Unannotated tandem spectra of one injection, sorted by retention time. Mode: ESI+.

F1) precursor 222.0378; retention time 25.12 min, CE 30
Large (25-100%):
560.3572; 561.7675; 584.5189; 640.0775; 1323.8518; 1864.3596; 1894.3922; 2542.5679; 3469.8943; 4055.6921; 4924.4971

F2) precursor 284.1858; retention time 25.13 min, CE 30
Large (25-100%):
120.0468; 120.8574; 239.9948; 280.1518

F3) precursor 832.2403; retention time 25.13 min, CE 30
Large (25-100%):
68.0826; 138.8159; 214.8178; 214.8286; 239.0954; 299.0624; 367.8323; 796.5150
Medium (5-25%):
154.1927; 298.0184; 416.7284; 588.9356

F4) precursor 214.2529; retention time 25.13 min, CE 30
Large (25-100%):
71.9523; 214.2522
Medium (5-25%):
112.9785; 130.9887; 159.9507; 161.1316; 172.0155; 173.0353; 189.8416; 191.0237

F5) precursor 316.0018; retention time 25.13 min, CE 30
Large (25-100%):
126.8588; 214.0051; 232.9280
Medium (5-25%):
125.0718; 159.9635; 169.1630; 213.9957; 221.1676; 302.7849

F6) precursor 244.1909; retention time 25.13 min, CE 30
Large (25-100%):
84.9600; 98.0601; 120.9809; 143.0015; 155.0993; 159.9570; 161.0117; 209.1533

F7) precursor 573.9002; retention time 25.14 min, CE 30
Large (25-100%):
62.9747; 302.7892; 305.2613; 387.1194; 397.7790; 401.2160; 469.1118

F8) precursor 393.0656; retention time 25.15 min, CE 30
Large (25-100%):
60.0837; 127.1412; 142.0461; 171.0024; 214.8677; 239.2060; 256.9073; 289.0380; 302.7957

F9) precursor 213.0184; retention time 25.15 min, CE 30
Large (25-100%):
73.0288; 84.9601; 88.0760; 116.0786; 125.9860; 130.0168; 141.0657; 162.9923; 172.0639; 172.1696

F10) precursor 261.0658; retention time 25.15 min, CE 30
Large (25-100%):
57.9510; 106.0852; 153.9558; 162.8210; 223.8632

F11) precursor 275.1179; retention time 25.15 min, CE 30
Large (25-100%):
212.0615
Medium (5-25%):
51.9752; 62.0297; 74.0516; 91.9107; 148.9892

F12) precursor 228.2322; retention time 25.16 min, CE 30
Large (25-100%):
84.9601; 125.9862; 149.0598; 210.9030; 228.2317
Medium (5-25%):
102.9706; 119.9752; 126.9894; 143.9966; 145.9541; 163.0278; 163.9645; 210.8901; 210.9129

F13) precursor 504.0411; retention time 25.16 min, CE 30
Large (25-100%):
50.9445; 101.0529; 302.7882; 469.0030; 487.0131

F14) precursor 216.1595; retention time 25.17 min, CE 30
Large (25-100%):
80.9651; 159.9442; 163.1113; 181.1216; 192.9855; 199.0959; 212.0629

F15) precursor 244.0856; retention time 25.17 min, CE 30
Large (25-100%):
63.9765; 84.9600; 95.0861; 143.0004; 159.9504; 161.0118; 195.9325; 209.1534; 219.8544; 235.7426

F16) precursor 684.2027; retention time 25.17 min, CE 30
Large (25-100%):
129.8553; 129.9333; 130.8227; 152.8468; 171.1110; 179.9243; 188.9027; 219.8427; 302.7863; 328.1570; 634.4639

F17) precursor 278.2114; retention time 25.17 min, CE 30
Large (25-100%):
278.2108
Medium (5-25%):
65.9076; 77.1114; 124.8326; 138.9837; 150.0040; 152.8295; 191.2414

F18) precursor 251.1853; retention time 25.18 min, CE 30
Large (25-100%):
59.0498; 61.9896; 75.0391
Medium (5-25%):
123.9817; 167.0543

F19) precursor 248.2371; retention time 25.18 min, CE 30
Large (25-100%):
214.1053; 248.2368
Medium (5-25%):
75.8767; 122.0287; 156.8070; 157.8984; 159.9641; 171.0643

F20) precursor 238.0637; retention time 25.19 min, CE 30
Large (25-100%):
210.7139; 210.7267
Medium (5-25%):
62.0829; 74.6070; 81.0779; 81.7661; 109.2820; 117.2354; 132.3714; 132.3780; 150.4070; 186.3162

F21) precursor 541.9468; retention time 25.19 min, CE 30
Large (25-100%):
79.0104; 87.0747; 95.9516; 153.1067; 185.1512; 198.0742; 277.8429; 360.3759; 379.2332; 418.8291; 492.5717; 537.1531

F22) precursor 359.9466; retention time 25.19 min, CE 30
Large (25-100%):
58.0681; 60.0284; 89.0313; 164.9604; 231.2453; 302.7897

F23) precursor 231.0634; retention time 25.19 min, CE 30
Large (25-100%):
88.9529; 129.9796; 147.9911; 159.9426; 171.0066
Medium (5-25%):
74.9035; 129.0197; 143.1019; 148.0511; 159.9494

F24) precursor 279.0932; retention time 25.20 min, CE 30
Large (25-100%):
149.0231; 211.0802; 211.0916; 279.0930
Medium (5-25%):
67.9515; 108.0996; 213.2570

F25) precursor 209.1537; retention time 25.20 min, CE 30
Large (25-100%):
84.9602; 85.9635; 125.9863; 126.9895; 143.9963; 209.1531
Medium (5-25%):
58.0148; 89.0600; 102.9704; 145.0167; 149.0231; 149.0592; 157.0558; 201.2291

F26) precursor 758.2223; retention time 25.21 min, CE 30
Large (25-100%):
53.9722; 149.0352; 192.9003; 217.1720; 277.1930; 296.0589; 299.0618; 302.7906; 359.0283; 568.4016

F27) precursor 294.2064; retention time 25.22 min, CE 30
Large (25-100%):
94.0306; 104.0100; 118.1162; 125.0267; 157.0490; 171.1379; 227.8085

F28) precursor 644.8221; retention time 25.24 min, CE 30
Large (25-100%):
302.7900
Medium (5-25%):
79.8828; 86.0485; 209.0886; 358.7429; 464.1589

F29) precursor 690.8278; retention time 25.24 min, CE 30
Large (25-100%):
61.9881; 67.8800; 74.0093; 123.9886; 155.1615; 164.0898; 216.8494; 225.7625; 228.8812; 302.7962; 358.0251; 667.2105

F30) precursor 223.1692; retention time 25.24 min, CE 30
Large (25-100%):
58.9057; 89.0601; 109.9421; 140.9615; 149.0236; 158.9722; 223.1688

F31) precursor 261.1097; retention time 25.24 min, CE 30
Large (25-100%):
213.8469; 261.1092
Medium (5-25%):
61.9961; 79.0104

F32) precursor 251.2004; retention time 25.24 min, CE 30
Large (25-100%):
59.0497; 77.9397; 81.9244; 83.8840; 124.9592; 130.1645; 155.0110; 251.2006

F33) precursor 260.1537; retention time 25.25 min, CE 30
Large (25-100%):
71.0201; 76.0701; 87.9225; 106.1182; 107.1102

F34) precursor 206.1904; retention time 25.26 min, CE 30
Large (25-100%):
206.1899
Medium (5-25%):
70.0632; 73.0289; 108.0708; 111.0651; 159.9166; 160.0965; 188.1061

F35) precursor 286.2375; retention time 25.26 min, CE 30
Large (25-100%):
70.6684; 188.3586; 214.6043; 251.1995
Medium (5-25%):
57.8296; 81.6385; 91.3163; 100.3219; 102.5759; 108.8583; 120.7891; 150.9184

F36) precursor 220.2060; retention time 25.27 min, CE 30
Large (25-100%):
220.2052
Medium (5-25%):
55.0582; 148.0825; 166.8055; 202.1214

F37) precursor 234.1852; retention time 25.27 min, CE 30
Large (25-100%):
211.8622; 234.1845
Medium (5-25%):
62.0351; 73.0289; 96.8668; 173.0805; 188.0911; 202.8621; 216.8566; 217.1065; 222.9551

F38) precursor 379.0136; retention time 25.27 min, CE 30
Large (25-100%):
62.0016; 114.9317; 219.1254; 248.2542; 293.2920; 302.7891; 306.9622

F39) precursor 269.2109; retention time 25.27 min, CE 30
Large (25-100%):
61.9777; 61.9840; 95.0857; 107.9032; 139.9855; 142.9405; 215.1787; 221.0474; 228.2307

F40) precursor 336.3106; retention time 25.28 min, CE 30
Large (25-100%):
133.0861; 151.0965; 151.9520; 192.2383; 308.9625; 333.9353

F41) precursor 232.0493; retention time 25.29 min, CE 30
Large (25-100%):
90.9261; 148.0353; 149.0472

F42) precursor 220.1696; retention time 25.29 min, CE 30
Large (25-100%):
220.1689
Medium (5-25%):
66.8952; 152.0291; 164.1822; 192.8725

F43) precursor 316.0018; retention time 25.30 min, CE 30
Large (25-100%):
83.0049; 127.0451; 152.1755; 191.8796; 232.9272; 246.0284; 264.1977; 272.2529; 273.8700; 283.0125; 302.7934; 307.7103

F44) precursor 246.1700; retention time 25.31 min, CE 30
Large (25-100%):
84.9601; 125.9861; 143.9966; 163.0275
Medium (5-25%):
71.9015; 102.9703; 109.0651; 145.0169; 154.1482; 167.0124; 181.0378; 186.0433; 194.0165; 214.1839

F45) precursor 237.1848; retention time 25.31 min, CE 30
Large (25-100%):
52.9774; 79.9583; 112.8656; 159.8699; 189.0254; 191.7898; 237.1847

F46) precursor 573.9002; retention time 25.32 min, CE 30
Large (25-100%):
53.0545; 65.9118; 71.9225; 72.9926; 100.0070; 154.0826; 173.0521; 302.7919; 317.1419; 512.0809

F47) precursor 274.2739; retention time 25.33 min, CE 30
Large (25-100%):
214.1036; 274.2732
Medium (5-25%):
120.0393; 140.9213; 170.0913; 214.1156; 233.0777; 236.9013; 256.1766

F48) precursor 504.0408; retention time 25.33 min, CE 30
Large (25-100%):
72.0620; 147.1475; 213.2565; 298.2728; 487.0133

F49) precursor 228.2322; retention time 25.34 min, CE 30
Large (25-100%):
84.9601; 119.9752; 125.9862; 149.0596; 163.9644; 228.2319
Medium (5-25%):
102.9705; 142.9910; 143.9969; 144.9999; 145.9544; 161.1044; 186.9808; 205.0027

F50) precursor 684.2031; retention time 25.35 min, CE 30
Large (25-100%):
156.8125; 159.8680; 160.0428; 169.9486; 241.1409; 267.0229; 302.7910; 320.9112; 321.2775; 327.0115

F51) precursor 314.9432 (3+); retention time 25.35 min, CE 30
Large (25-100%):
86.6034; 102.0004; 158.4629; 184.9199; 186.3349; 214.6041; 228.4448; 268.9115; 302.7891; 595.3902; 597.8044; 680.9523; 695.4133; 696.9287

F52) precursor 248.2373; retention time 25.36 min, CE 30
Large (25-100%):
248.2370
Medium (5-25%):
61.9829; 223.8137

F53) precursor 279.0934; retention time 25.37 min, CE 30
Large (25-100%):
279.0930
Medium (5-25%):
51.0037; 51.0631; 149.0235; 213.2424; 213.2637; 213.9688; 219.0569; 231.0210

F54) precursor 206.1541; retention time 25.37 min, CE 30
Large (25-100%):
206.1537
Medium (5-25%):
61.9835; 89.8776; 129.0551; 137.8650; 188.1070
Small (0-5%):
60.0365; 110.1193; 130.8419

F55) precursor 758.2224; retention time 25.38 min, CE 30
Large (25-100%):
67.9109; 72.9200; 84.8891; 184.0727; 207.1905; 213.2194; 278.1755; 290.9772; 299.0608; 302.7835; 472.1571; 552.6193; 625.6246; 701.5674

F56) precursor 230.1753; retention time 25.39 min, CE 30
Large (25-100%):
130.9667; 158.9844; 195.1015; 195.1375; 230.1762

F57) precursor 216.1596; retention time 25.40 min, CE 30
Large (25-100%):
61.0658; 65.9329; 163.0750; 181.0858; 181.1223; 199.0955; 199.1328; 205.2075

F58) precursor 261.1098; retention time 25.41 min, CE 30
Large (25-100%):
261.1096
Medium (5-25%):
57.0632; 61.9983; 91.9573; 141.0071; 142.0380; 152.8763; 257.7329

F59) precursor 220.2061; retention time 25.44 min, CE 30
Large (25-100%):
214.8929; 220.2055
Medium (5-25%):
61.9436; 62.0399; 74.1020; 163.0629; 213.0508; 214.9036

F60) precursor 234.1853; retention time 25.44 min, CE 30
Large (25-100%):
234.1846
Medium (5-25%):
74.0927; 96.0152; 119.0302; 159.8680; 162.1125; 164.9595; 188.0917; 214.2533; 217.1069; 227.9093; 227.9245; 229.2070

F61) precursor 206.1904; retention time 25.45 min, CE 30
Large (25-100%):
206.1900
Medium (5-25%):
61.8919; 62.0205; 94.1290; 159.9594; 188.1065; 188.1432; 201.0006

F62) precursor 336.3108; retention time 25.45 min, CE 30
Large (25-100%):
82.9413; 95.1183; 98.8624; 108.1485; 133.0981; 143.9098; 148.9914; 151.0961; 156.0234; 158.0004; 159.9591; 166.1562; 302.7896

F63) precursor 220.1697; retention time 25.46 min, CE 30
Large (25-100%):
220.1692
Medium (5-25%):
88.8784; 122.0133

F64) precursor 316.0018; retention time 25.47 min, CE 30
Large (25-100%):
67.0403; 100.8537; 134.9950; 155.1406; 175.0616; 191.0449; 232.9273; 250.9379; 302.7857

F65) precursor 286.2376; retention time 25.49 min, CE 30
Large (25-100%):
59.9941; 60.9277; 100.1354; 120.9402

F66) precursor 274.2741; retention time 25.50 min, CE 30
Large (25-100%):
274.2735
Medium (5-25%):
214.8687; 214.8789; 233.0775
Small (0-5%):
51.9418; 55.0620; 98.0635

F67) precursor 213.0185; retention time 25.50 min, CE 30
Large (25-100%):
99.8953; 110.6279; 119.5408; 120.1325; 125.9861; 156.8887; 172.1691; 174.5779; 177.1272; 183.3696; 196.1260; 213.0191

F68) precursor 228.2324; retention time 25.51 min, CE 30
Large (25-100%):
84.9600; 149.0594; 163.9648; 228.2317
Medium (5-25%):
85.9637; 116.9516; 119.9752; 125.9858; 134.9623; 141.9829; 142.9912; 145.9543; 183.1908; 186.9807

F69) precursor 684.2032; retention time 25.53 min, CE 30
Large (25-100%):
67.0646; 100.1054; 231.2942; 302.7902; 322.3757

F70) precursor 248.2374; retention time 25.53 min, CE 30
Large (25-100%):
248.2367
Medium (5-25%):
74.8905; 77.0704; 118.0907; 153.0989

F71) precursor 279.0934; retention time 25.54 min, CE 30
Large (25-100%):
279.0929
Medium (5-25%):
67.0527; 146.0790; 149.0234; 149.8681; 208.0298; 213.2593; 214.8284; 265.2331

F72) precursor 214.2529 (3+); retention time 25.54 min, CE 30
Large (25-100%):
191.0235; 214.2527
Medium (5-25%):
57.5440; 57.8008; 98.4329; 118.1034; 153.7105; 161.5339; 163.4750; 278.7351; 302.7871; 314.3365; 325.5897; 443.0701

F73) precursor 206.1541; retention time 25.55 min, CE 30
Large (25-100%):
206.1535
Small (0-5%):
51.9153; 84.0695

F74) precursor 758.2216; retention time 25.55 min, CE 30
Large (25-100%):
73.0852; 255.1561; 299.0618; 302.7948; 445.0197; 450.1319; 472.2900; 660.0684; 710.7352; 738.9805

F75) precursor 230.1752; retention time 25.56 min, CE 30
Large (25-100%):
53.0313; 155.0707; 177.0903; 195.1378; 230.1755

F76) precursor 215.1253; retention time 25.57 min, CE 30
Large (25-100%):
215.1253
Medium (5-25%):
75.9277; 109.1015; 130.1352

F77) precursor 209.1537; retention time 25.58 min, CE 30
Large (25-100%):
84.9600; 125.9862; 143.9966; 209.1530
Medium (5-25%):
86.8796; 126.9897; 127.9931; 133.1007; 136.1290; 145.0003; 155.9284; 167.0555

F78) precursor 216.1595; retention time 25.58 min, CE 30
Large (25-100%):
60.9070; 61.9819; 88.9696; 163.0749; 178.1193; 181.1216; 193.0218; 199.0956

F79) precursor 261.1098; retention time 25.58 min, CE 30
Large (25-100%):
215.2243; 215.2349; 261.1093
Medium (5-25%):
50.0623; 66.0499; 193.1171; 215.7475

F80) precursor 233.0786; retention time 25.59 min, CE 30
Large (25-100%):
55.0337; 108.9212; 113.1506; 148.8718; 226.1239; 233.0786

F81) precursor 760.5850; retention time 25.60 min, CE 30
Large (25-100%):
214.1054; 346.0102; 448.0323; 598.1868; 740.9866
Medium (5-25%):
59.0891; 93.8594; 99.1285; 197.1369; 213.1166

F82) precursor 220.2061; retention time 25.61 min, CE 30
Large (25-100%):
220.2054
Medium (5-25%):
61.9821; 102.1376; 122.1061; 132.0328

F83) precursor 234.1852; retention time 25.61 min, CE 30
Large (25-100%):
234.1847
Medium (5-25%):
70.9806; 73.0287; 77.0609; 141.1117; 166.1107; 188.0916; 217.1067

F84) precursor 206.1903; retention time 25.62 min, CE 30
Large (25-100%):
206.1899
Medium (5-25%):
50.9817; 64.9482; 109.8631; 134.1759; 163.8186; 188.1069

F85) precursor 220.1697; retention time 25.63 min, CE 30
Large (25-100%):
220.1692
Medium (5-25%):
62.0763; 68.0084; 135.0156; 150.0576; 154.8237; 170.0497

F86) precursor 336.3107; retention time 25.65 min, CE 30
Large (25-100%):
50.9920; 89.0601; 101.9534; 122.0353; 129.1637; 166.8399; 168.8046

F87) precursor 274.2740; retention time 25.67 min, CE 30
Large (25-100%):
274.2732
Medium (5-25%):
233.0773
Small (0-5%):
52.8938; 98.0259; 268.2734

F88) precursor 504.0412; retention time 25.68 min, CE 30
Large (25-100%):
65.0971; 80.9807; 110.9420; 126.1062; 159.9449; 177.2301; 182.1993; 236.1810; 266.9718; 273.1030; 302.7931; 392.9206; 487.0120; 497.4647

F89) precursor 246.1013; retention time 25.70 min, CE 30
Large (25-100%):
57.9444; 62.0047; 90.1265; 126.0051; 169.0858; 213.1275; 213.1374; 213.1480; 238.0814

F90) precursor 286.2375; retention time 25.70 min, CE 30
Large (25-100%):
61.9823; 69.0862; 92.8584; 129.1006; 170.1083; 209.9063

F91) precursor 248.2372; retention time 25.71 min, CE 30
Large (25-100%):
248.2370
Medium (5-25%):
69.0996; 119.9608; 124.8455; 213.9000

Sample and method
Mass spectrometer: Thermo Q Exactive HF-X Orbitrap
Study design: Hep3B liver cells expressing wild type or I148M mutant PNPLA3 were grown with or without oleic acid to study effects on the cellular lipidome. The design crosses genotype with oleic acid supplementation, with three biological replicates and technical injections each.
Preparation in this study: Cells treated 24 h, MTBE/methanol lipid extraction with SPLASH LIPIDOMIX internal standard; reversed phase C30 LC, Q Exactive HF-X, polarity switching, MS 200-1400 m/z.
Method: data-dependent MS2, positive mode
Run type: pooled QC
Run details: chromatography: Reversed phase; Thermo Accucore C30 (150 x 2.1mm,2.6um); material: Hep3B Cells
Title: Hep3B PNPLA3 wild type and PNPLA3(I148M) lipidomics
